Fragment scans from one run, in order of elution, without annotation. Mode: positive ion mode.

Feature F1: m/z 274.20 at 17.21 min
[135.00,12%] [167.97,51%] [182.20,11%] [188.49,17%] [195.94,36%] [229.01,68%]
[233.41,13%] [242.16,12%] [250.34,13%] [253.75,15%] [254.33,17%] [256.18,35%]
[257.07,52%] [274.33,100%]

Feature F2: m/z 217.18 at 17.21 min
[123.07,11%] [144.70,6%] [155.13,6%] [157.04,6%] [171.00,10%] [171.89,5%]
[173.16,5%] [174.90,6%] [175.86,22%] [185.07,5%] [188.99,19%] [196.35,20%]
[199.04,100%] [217.01,42%]

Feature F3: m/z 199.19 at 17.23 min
[80.85,5%] [82.94,6%] [84.02,7%] [92.99,4%] [94.07,4%] [97.01,10%]
[98.04,8%] [110.95,8%] [115.12,4%] [122.05,6%] [156.88,7%] [157.87,100%]
[181.03,68%] [199.18,83%]

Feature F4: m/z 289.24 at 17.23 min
[145.05,33%] [211.08,14%] [223.15,11%] [229.22,31%] [230.91,32%] [233.26,18%]
[236.31,11%] [243.17,29%] [245.23,18%] [247.90,60%] [253.11,17%] [254.43,16%]
[271.17,100%] [289.30,19%]

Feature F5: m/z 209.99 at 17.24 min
[85.01,6%] [123.21,6%] [127.08,100%] [128.15,7%] [167.13,6%] [168.75,44%]
[173.68,10%] [178.11,13%] [191.10,38%] [192.03,32%] [193.00,20%] [193.80,23%]
[200.76,10%] [210.16,43%]

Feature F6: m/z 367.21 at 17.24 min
[215.33,15%] [261.07,15%] [285.31,6%] [292.16,16%] [295.19,10%] [303.28,7%]
[304.07,6%] [305.37,6%] [307.07,8%] [313.09,34%] [325.82,14%] [331.17,73%]
[337.56,6%] [349.15,100%]

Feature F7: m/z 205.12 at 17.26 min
[117.00,3%] [119.01,4%] [140.98,4%] [143.17,4%] [145.04,29%] [149.06,11%]
[159.05,24%] [160.93,5%] [162.97,8%] [168.95,47%] [173.06,10%] [177.00,33%]
[187.08,100%] [205.08,9%]

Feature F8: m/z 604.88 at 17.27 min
[275.00,16%] [309.21,15%] [329.33,19%] [335.07,36%] [401.22,14%] [406.16,22%]
[447.00,100%] [517.03,20%] [529.65,29%] [542.43,28%] [550.32,25%] [567.99,26%]
[568.65,25%] [586.24,45%]

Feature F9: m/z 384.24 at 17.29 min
[160.18,17%] [171.25,14%] [187.40,13%] [207.00,27%] [295.40,21%] [296.18,42%]
[314.18,100%] [323.20,26%] [332.13,81%] [341.08,13%] [345.19,22%] [350.20,57%]
[367.22,13%] [368.02,16%]

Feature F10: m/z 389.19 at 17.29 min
[136.78,8%] [138.77,6%] [169.09,5%] [215.19,6%] [246.91,7%] [253.01,5%]
[331.22,13%] [335.18,7%] [343.21,5%] [344.34,6%] [353.22,21%] [360.90,5%]
[371.25,100%] [389.27,11%]

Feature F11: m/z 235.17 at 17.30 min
[128.98,4%] [161.17,13%] [163.14,5%] [171.14,5%] [175.24,13%] [177.24,5%]
[179.09,100%] [185.06,6%] [189.04,8%] [191.15,10%] [193.11,10%] [193.93,53%]
[217.14,64%] [235.14,26%]

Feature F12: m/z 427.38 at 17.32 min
[128.90,25%] [251.27,7%] [269.08,100%] [284.45,5%] [287.04,39%] [301.11,7%]
[309.18,7%] [321.32,6%] [366.77,7%] [369.31,10%] [395.01,6%] [409.21,9%]
[410.02,42%] [417.58,6%]

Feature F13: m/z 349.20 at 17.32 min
[171.02,3%] [204.40,3%] [236.10,3%] [254.85,4%] [268.25,8%] [286.34,4%]
[295.32,4%] [296.23,8%] [308.14,4%] [309.19,9%] [313.34,9%] [314.13,46%]
[331.13,12%] [332.11,100%]

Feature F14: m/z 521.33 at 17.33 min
[460.81,5%] [467.37,10%] [471.10,5%] [474.92,5%] [484.01,3%] [485.14,75%]
[501.99,6%] [502.63,15%] [503.23,100%]

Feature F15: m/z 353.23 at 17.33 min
[167.05,9%] [209.41,9%] [254.60,14%] [263.33,17%] [275.01,25%] [283.07,12%]
[290.55,12%] [293.25,15%] [300.28,11%] [307.00,31%] [307.79,9%] [318.35,15%]
[332.17,10%] [335.10,100%]

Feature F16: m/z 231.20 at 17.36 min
[106.74,9%] [127.06,11%] [133.31,9%] [144.91,61%] [185.00,34%] [186.12,62%]
[186.92,12%] [189.06,30%] [189.85,13%] [195.01,8%] [199.19,10%] [213.21,100%]
[214.01,25%] [231.22,72%]

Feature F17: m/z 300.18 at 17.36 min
[182.06,5%] [200.21,11%] [228.11,14%] [229.33,6%] [232.17,5%] [255.07,11%]
[257.18,8%] [258.88,16%] [263.63,13%] [268.14,5%] [281.19,11%] [282.03,32%]
[282.97,26%] [300.36,100%]

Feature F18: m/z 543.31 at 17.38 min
[400.42,37%] [418.32,67%] [488.16,4%] [489.28,10%] [506.34,13%] [507.42,51%]
[524.37,13%] [525.31,100%]

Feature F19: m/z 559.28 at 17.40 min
[504.35,6%] [522.26,14%] [523.29,15%] [524.37,5%] [539.62,4%] [540.23,100%]
[541.24,98%] [542.24,37%] [543.20,3%]

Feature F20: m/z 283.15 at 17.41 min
[205.01,5%] [206.03,37%] [223.06,8%] [224.04,100%] [225.25,3%] [266.21,8%]
[267.26,5%] [283.08,11%]

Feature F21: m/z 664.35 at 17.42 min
[231.00,100%] [323.11,22%] [417.12,20%] [484.65,77%] [495.25,14%] [516.87,11%]
[551.34,38%] [554.12,14%] [558.16,19%] [587.70,25%] [606.64,26%] [618.32,15%]
[627.45,13%] [646.51,24%]

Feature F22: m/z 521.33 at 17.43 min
[468.23,7%] [469.42,11%] [485.56,6%] [486.15,4%] [487.20,64%] [504.11,4%]
[505.03,100%]

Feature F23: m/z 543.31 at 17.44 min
[400.23,33%] [401.30,24%] [418.23,39%] [419.28,50%] [490.34,8%] [506.25,7%]
[507.17,20%] [508.30,38%] [524.33,5%] [525.26,66%] [526.27,100%]

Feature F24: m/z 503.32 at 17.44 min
[466.31,13%] [467.26,64%] [484.09,3%] [485.19,100%] [486.24,4%]

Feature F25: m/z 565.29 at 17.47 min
[486.27,6%] [503.00,11%] [504.06,5%] [520.44,6%] [521.12,14%] [522.09,7%]
[523.93,4%] [528.11,6%] [529.25,6%] [545.37,22%] [546.19,57%] [547.26,100%]
[548.25,18%] [565.36,52%]

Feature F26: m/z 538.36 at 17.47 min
[504.28,4%] [505.11,26%] [521.68,6%] [522.20,18%] [523.13,100%]

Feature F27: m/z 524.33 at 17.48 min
[469.11,7%] [470.32,17%] [486.24,5%] [487.26,6%] [488.36,63%] [504.26,4%]
[505.12,6%] [506.08,100%] [506.82,4%]

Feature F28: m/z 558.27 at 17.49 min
[504.24,4%] [522.26,13%] [539.26,8%] [540.26,100%] [541.22,14%]

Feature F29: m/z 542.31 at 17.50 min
[399.14,21%] [417.29,49%] [488.62,3%] [497.13,5%] [505.24,13%] [506.23,27%]
[507.37,9%] [508.60,3%] [523.28,12%] [524.23,100%] [525.19,35%] [533.18,12%]

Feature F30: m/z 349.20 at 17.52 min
[143.39,6%] [176.98,6%] [185.16,9%] [204.99,16%] [214.96,6%] [217.21,13%]
[249.22,6%] [289.33,7%] [295.05,8%] [303.21,17%] [308.15,6%] [313.26,83%]
[321.16,8%] [331.25,100%]

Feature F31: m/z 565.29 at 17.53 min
[467.33,18%] [485.12,15%] [501.54,4%] [503.12,8%] [504.14,11%] [506.18,4%]
[521.98,4%] [530.16,4%] [537.90,3%] [546.36,20%] [547.22,34%] [548.22,41%]
[549.37,8%] [565.24,100%]

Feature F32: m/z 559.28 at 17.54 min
[505.24,6%] [507.35,4%] [523.22,6%] [524.18,7%] [525.13,9%] [541.27,100%]
[542.24,86%] [543.27,26%]

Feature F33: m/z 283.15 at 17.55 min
[121.10,3%] [125.20,4%] [134.00,14%] [142.71,4%] [205.18,42%] [211.09,10%]
[223.00,100%] [255.02,4%] [265.07,21%] [283.24,11%]

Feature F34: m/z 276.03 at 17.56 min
[156.71,6%] [199.02,100%] [210.04,4%] [216.07,17%] [217.20,6%] [230.41,10%]
[231.21,7%] [234.82,98%] [247.18,8%] [257.17,7%] [257.77,10%] [258.30,9%]
[259.04,11%] [276.19,37%]

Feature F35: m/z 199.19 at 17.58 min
[80.90,5%] [83.02,5%] [83.99,5%] [95.88,5%] [97.12,7%] [98.10,7%]
[106.95,4%] [107.99,5%] [129.05,5%] [157.10,6%] [157.84,100%] [163.16,8%]
[181.14,45%] [199.14,66%]

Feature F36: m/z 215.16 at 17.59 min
[94.92,5%] [157.01,4%] [159.08,5%] [163.17,5%] [169.13,6%] [171.02,8%]
[173.15,5%] [173.89,23%] [186.96,8%] [194.93,5%] [197.08,100%] [197.92,13%]
[203.14,4%] [215.05,23%]

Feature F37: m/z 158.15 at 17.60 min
[57.04,2%] [102.00,43%] [106.94,2%] [116.06,2%] [116.88,15%] [158.13,100%]

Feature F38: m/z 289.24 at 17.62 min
[145.10,37%] [172.76,11%] [220.87,13%] [243.38,16%] [246.58,20%] [247.11,17%]
[247.84,100%] [253.20,13%] [260.84,33%] [265.45,12%] [271.23,70%] [272.11,12%]
[280.28,30%] [289.17,75%]

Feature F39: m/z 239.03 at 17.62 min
[87.86,100%] [123.05,10%] [132.95,16%] [163.11,18%] [177.08,8%] [179.09,13%]
[182.07,27%] [196.87,46%] [202.83,12%] [211.11,9%] [217.89,14%] [221.02,89%]
[221.64,7%] [239.16,26%]

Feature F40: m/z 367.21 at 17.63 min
[169.13,8%] [195.18,10%] [233.22,8%] [249.15,5%] [261.21,11%] [269.25,8%]
[272.24,6%] [277.37,5%] [295.22,25%] [313.34,34%] [321.98,10%] [331.02,69%]
[348.29,16%] [349.15,100%]

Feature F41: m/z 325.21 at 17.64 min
[212.05,3%] [213.03,4%] [268.08,23%] [269.17,100%] [279.14,5%] [284.06,3%]
[307.06,11%] [325.27,10%]

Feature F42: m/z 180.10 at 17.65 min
[110.99,4%] [135.04,6%] [139.90,18%] [144.90,3%] [152.02,21%] [152.97,100%]
[163.05,19%] [165.97,18%]

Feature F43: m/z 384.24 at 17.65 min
[233.15,20%] [239.11,18%] [251.15,22%] [294.81,15%] [312.91,47%] [316.03,16%]
[320.97,16%] [331.18,100%] [342.93,19%] [347.74,15%] [349.23,77%] [365.79,32%]
[366.40,14%] [367.24,30%]

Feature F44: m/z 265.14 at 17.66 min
[98.95,13%] [100.03,38%] [109.03,16%] [131.13,16%] [149.09,19%] [178.16,11%]
[183.10,28%] [203.18,24%] [218.92,68%] [223.00,14%] [223.97,20%] [229.08,14%]
[247.31,100%] [264.98,17%]

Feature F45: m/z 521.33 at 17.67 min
[252.87,4%] [361.08,8%] [405.20,4%] [433.83,5%] [467.31,9%] [468.42,5%]
[485.12,40%] [502.36,19%] [503.14,100%] [503.86,5%]

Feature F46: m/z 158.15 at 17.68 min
[90.87,4%] [96.78,18%] [101.98,97%] [103.01,100%] [114.12,5%] [116.11,10%]
[116.98,14%] [117.78,12%] [126.91,6%] [131.10,5%] [141.19,5%] [158.01,49%]

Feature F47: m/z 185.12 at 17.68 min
[84.91,4%] [108.99,3%] [110.92,100%] [143.96,42%] [149.12,3%] [153.01,9%]
[164.59,5%] [167.01,51%] [176.18,3%] [185.13,3%]

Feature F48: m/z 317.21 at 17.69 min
[149.00,16%] [189.00,7%] [191.09,7%] [200.83,7%] [205.04,7%] [229.16,10%]
[253.32,12%] [271.22,78%] [275.09,13%] [275.70,18%] [276.26,14%] [280.88,13%]
[299.09,100%] [301.02,6%]

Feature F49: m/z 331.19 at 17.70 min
[116.87,4%] [179.17,6%] [187.19,21%] [198.95,7%] [217.09,7%] [245.51,4%]
[253.15,10%] [271.20,7%] [277.25,9%] [285.24,10%] [294.97,19%] [300.87,6%]
[313.17,100%] [331.20,8%]

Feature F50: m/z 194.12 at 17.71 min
[57.91,10%] [99.92,5%] [134.94,34%] [151.88,5%] [152.81,100%] [166.08,5%]
[170.89,6%] [172.95,4%] [176.20,5%] [194.12,13%]

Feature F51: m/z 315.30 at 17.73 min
[158.12,100%] [187.01,23%] [191.18,5%] [219.06,7%] [240.08,5%] [241.05,20%]
[258.88,7%] [269.00,11%] [273.68,6%] [279.09,6%] [287.17,4%] [297.11,28%]
[306.01,14%] [315.38,15%]

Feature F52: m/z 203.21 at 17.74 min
[109.17,9%] [115.60,8%] [143.06,27%] [147.09,10%] [149.94,11%] [157.03,16%]
[158.22,20%] [161.13,40%] [171.09,100%] [182.58,10%] [185.00,39%] [185.52,8%]
[189.03,8%] [202.99,17%]

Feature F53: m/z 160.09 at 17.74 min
[101.90,4%] [102.97,16%] [104.00,26%] [118.00,5%] [139.43,100%] [148.26,48%]
[160.09,63%]

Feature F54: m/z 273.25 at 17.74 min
[129.25,4%] [179.96,7%] [195.08,6%] [213.13,10%] [228.10,100%] [230.21,4%]
[237.05,5%] [241.12,4%] [250.00,5%] [254.47,3%] [255.12,22%] [273.10,8%]

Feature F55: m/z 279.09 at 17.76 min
[200.96,100%] [202.01,81%] [219.19,5%] [220.12,4%] [279.12,55%]

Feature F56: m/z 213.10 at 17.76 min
[93.90,100%] [119.95,4%] [166.88,36%] [171.06,4%] [171.81,4%] [192.48,11%]
[195.16,19%] [213.07,28%]

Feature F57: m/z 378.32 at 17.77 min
[111.14,5%] [144.74,26%] [196.09,5%] [216.75,18%] [220.99,4%] [279.18,13%]
[289.02,27%] [296.11,4%] [319.17,4%] [336.80,8%] [354.32,4%] [360.26,15%]
[361.03,100%] [378.17,5%]

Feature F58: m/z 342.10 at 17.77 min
[172.28,10%] [196.89,16%] [198.26,17%] [253.95,9%] [259.23,12%] [265.11,8%]
[266.71,9%] [296.43,19%] [299.21,9%] [301.15,20%] [314.11,11%] [323.44,30%]
[324.24,100%] [342.29,18%]

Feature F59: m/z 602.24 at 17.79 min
[266.08,24%] [279.15,99%] [353.39,10%] [360.50,16%] [383.83,58%] [421.28,17%]
[449.11,28%] [450.79,77%] [488.32,36%] [541.34,25%] [555.72,11%] [566.12,16%]
[583.62,12%] [585.11,100%]

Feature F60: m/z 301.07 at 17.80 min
[196.01,8%] [201.09,6%] [230.61,9%] [240.80,6%] [255.24,28%] [259.77,11%]
[264.24,9%] [265.03,6%] [272.18,6%] [279.83,11%] [282.26,27%] [283.14,42%]
[290.14,8%] [301.09,100%]

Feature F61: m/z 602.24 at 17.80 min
[175.17,13%] [233.20,5%] [279.17,10%] [280.29,4%] [323.81,46%] [325.21,83%]
[334.90,23%] [446.03,14%] [527.51,19%] [557.96,75%] [566.57,19%] [585.20,100%]
[585.95,17%] [593.11,78%]

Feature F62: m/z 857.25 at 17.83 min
[279.22,17%] [300.92,4%] [578.63,100%] [579.20,29%] [657.53,34%] [663.75,58%]
[671.00,27%] [672.82,63%] [748.77,59%] [767.28,17%] [768.91,42%] [818.92,7%]

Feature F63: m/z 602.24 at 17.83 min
[174.78,12%] [279.20,8%] [280.08,55%] [325.06,20%] [326.06,18%] [336.82,47%]
[474.87,8%] [488.95,11%] [542.01,18%] [549.46,11%] [567.69,8%] [575.63,6%]
[585.51,16%] [586.30,100%]

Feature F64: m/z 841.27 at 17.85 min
[562.08,4%] [563.08,100%]

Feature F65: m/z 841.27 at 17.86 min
[285.22,3%] [286.28,3%] [563.14,29%] [564.11,100%] [840.91,6%]

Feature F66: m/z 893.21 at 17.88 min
[615.11,100%] [616.07,25%]

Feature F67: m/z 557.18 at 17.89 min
[279.07,84%] [280.12,100%] [281.03,17%]

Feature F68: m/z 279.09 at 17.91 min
[201.01,43%] [201.94,100%] [203.01,32%]

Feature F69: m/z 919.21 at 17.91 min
[641.00,85%] [642.06,100%]

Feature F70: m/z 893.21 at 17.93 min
[616.23,100%] [617.19,61%] [632.57,11%] [680.61,5%]

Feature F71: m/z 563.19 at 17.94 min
[285.12,100%] [286.05,29%] [326.00,4%] [563.33,15%]

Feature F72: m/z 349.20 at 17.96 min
[154.94,4%] [162.97,4%] [177.20,8%] [189.17,5%] [203.14,6%] [205.05,6%]
[217.07,4%] [233.00,11%] [277.15,7%] [285.14,6%] [295.21,14%] [303.12,8%]
[313.13,53%] [331.11,100%]

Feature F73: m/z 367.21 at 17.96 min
[177.15,4%] [197.13,4%] [215.08,10%] [237.03,5%] [251.16,16%] [279.06,8%]
[285.25,10%] [295.27,13%] [303.11,8%] [313.11,44%] [321.96,4%] [331.13,100%]
[348.60,9%] [349.19,95%]

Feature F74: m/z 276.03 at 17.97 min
[198.70,7%] [203.23,8%] [215.19,17%] [216.20,38%] [217.33,6%] [219.29,9%]
[234.30,37%] [234.89,100%] [245.19,12%] [247.16,12%] [256.24,6%] [257.36,6%]
[267.42,8%] [276.27,10%]

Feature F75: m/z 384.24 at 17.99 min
[199.25,7%] [233.10,12%] [249.23,10%] [251.01,13%] [277.10,7%] [279.02,7%]
[290.98,8%] [295.19,26%] [313.21,51%] [331.09,100%] [342.71,7%] [349.14,75%]
[366.09,34%] [366.82,39%]

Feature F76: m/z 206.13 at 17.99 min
[71.98,15%] [114.11,5%] [170.11,100%] [206.02,22%]

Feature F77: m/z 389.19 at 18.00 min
[215.14,4%] [258.74,5%] [279.22,4%] [320.22,8%] [343.18,15%] [353.26,19%]
[371.10,100%] [389.19,4%]

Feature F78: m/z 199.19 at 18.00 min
[83.07,6%] [83.97,6%] [96.98,6%] [98.04,6%] [111.05,5%] [122.10,10%]
[129.12,5%] [156.98,6%] [157.97,100%] [163.11,5%] [170.95,5%] [178.42,4%]
[181.09,49%] [199.16,71%]

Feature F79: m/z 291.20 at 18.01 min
[111.03,4%] [135.13,6%] [151.19,12%] [173.06,4%] [177.19,4%] [178.97,4%]
[181.12,3%] [189.15,10%] [197.05,100%] [207.04,51%] [216.98,4%] [255.24,8%]
[273.08,31%] [282.55,5%]

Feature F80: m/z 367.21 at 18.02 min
[159.11,6%] [173.15,5%] [199.98,6%] [238.08,5%] [251.06,7%] [279.05,12%]
[296.14,6%] [304.32,5%] [313.94,21%] [327.18,15%] [331.21,20%] [332.22,43%]
[350.07,100%] [350.98,6%]

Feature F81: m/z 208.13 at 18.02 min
[71.97,14%] [114.06,6%] [149.12,5%] [166.89,17%] [170.09,100%] [172.15,4%]
[187.05,5%] [195.14,4%] [208.18,23%]

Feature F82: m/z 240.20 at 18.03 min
[117.23,5%] [128.27,13%] [133.19,5%] [135.15,8%] [142.17,12%] [149.08,13%]
[159.04,31%] [177.02,26%] [184.21,5%] [195.30,11%] [210.04,6%] [212.04,9%]
[222.11,100%] [240.19,40%]

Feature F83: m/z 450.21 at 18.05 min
[229.24,25%] [254.22,45%] [299.12,30%] [317.14,56%] [353.20,27%] [390.77,100%]
[404.01,42%] [404.85,59%] [412.05,22%] [427.07,50%] [432.34,52%] [433.31,45%]
[438.51,86%] [449.83,27%]

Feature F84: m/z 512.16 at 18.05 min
[276.65,82%] [406.45,14%] [418.83,4%] [451.83,4%] [454.95,20%] [465.25,100%]
[467.34,35%] [470.19,17%] [471.01,65%] [494.33,5%]

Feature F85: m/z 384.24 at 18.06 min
[184.17,36%] [233.10,68%] [266.29,45%] [278.23,61%] [286.22,34%] [296.16,32%]
[314.23,29%] [331.80,27%] [332.35,71%] [339.00,69%] [349.70,100%] [350.31,40%]
[367.34,78%] [368.01,58%]

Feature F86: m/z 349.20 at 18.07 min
[149.09,9%] [175.15,8%] [196.12,8%] [204.16,10%] [233.75,14%] [254.24,9%]
[277.15,7%] [296.23,9%] [304.03,31%] [309.10,14%] [314.06,19%] [331.35,9%]
[332.17,100%] [333.15,19%]

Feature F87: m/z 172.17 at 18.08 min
[71.92,2%] [73.93,1%] [88.96,7%] [89.95,5%] [115.99,16%] [125.98,3%]
[129.51,2%] [130.09,38%] [130.72,3%] [154.08,1%] [155.00,6%] [172.09,100%]

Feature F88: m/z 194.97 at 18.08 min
[57.92,5%] [88.95,3%] [132.96,3%] [135.04,19%] [136.02,3%] [138.02,7%]
[152.97,4%] [153.85,100%] [167.09,3%] [177.04,12%] [177.89,3%] [195.12,5%]

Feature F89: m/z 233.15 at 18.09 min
[119.07,4%] [120.91,16%] [145.04,7%] [149.12,16%] [151.09,3%] [157.95,3%]
[159.03,37%] [189.14,8%] [191.04,22%] [197.23,5%] [212.80,4%] [215.12,45%]
[215.87,7%] [233.12,100%]

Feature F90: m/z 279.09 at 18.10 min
[200.96,86%] [202.02,100%] [202.99,5%] [220.14,7%] [262.05,6%] [279.04,22%]

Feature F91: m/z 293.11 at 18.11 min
[90.95,18%] [138.27,2%] [201.03,24%] [201.92,2%] [207.24,2%] [215.14,4%]
[219.12,25%] [220.17,4%] [237.03,6%] [251.39,4%] [265.27,2%] [274.63,2%]
[275.20,17%] [293.11,100%]

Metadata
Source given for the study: sea water
MS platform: TSQ Vantage (Thermo Scientific)
Material: surface seawater
Method: reverse phase LC, TSQ Vantage SRM, ESI
Setting: coastal bay, surface water
Study: MetaboLights MTBLS293 - GNPS Metabolites from surface seawater collected in Narragansett Bay
Keywords: sea water
MassIVE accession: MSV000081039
